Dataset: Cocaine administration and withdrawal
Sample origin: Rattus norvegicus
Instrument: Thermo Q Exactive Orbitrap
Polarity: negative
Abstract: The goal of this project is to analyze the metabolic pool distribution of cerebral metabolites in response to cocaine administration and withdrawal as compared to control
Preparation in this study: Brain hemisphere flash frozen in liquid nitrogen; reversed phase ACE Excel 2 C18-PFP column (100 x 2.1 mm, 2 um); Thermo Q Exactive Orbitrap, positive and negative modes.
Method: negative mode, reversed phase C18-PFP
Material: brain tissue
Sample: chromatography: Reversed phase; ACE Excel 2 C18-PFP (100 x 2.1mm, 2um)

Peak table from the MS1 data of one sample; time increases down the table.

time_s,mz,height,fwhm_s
356,250.3,6.7e3,5
356,532.3,6.1e3,3
356,165.1,6.1e3,5
357,577.8,2.9e4,2
357,530.3,1.8e4,3
357,297.3,1.7e4,5
357,323.3,1.6e4,3
357,451.5,1.6e4,4
357,911.9,1.6e4,6
357,249.3,1.4e4,6
357,681.7,1.4e4,2
357,242.3,1.1e4,2
357,506.5,1.0e4,3
357,601.6,9.3e3,4
357,359.4,4.4e4,11
357,241.3,3.6e4,3
357,541.4,2.7e4,2
357,340.6,1.9e4,3
357,523.4,1.7e4,5
357,314.9,1.6e4,2
357,430.9,1.3e4,5
357,843.0,1.1e4,2
358,447.5,3.1e4,8
358,761.6,3.1e4,9
358,501.4,2.2e4,5
358,664.8,2.1e4,7
358,931.9,1.8e4,2
358,339.4,1.7e4,4
358,676.9,1.4e4,6
358,171.1,1.2e4,4
358,602.6,1.1e4,2
358,933.2,9.5e3,4
358,924.4,9.2e3,4
358,576.7,8.7e3,3
358,927.2,8.4e3,4
358,732.9,6.0e3,3
358,953.6,2.2e4,2
358,663.7,2.1e4,13
358,690.8,1.9e4,9
358,506.3,1.7e4,3
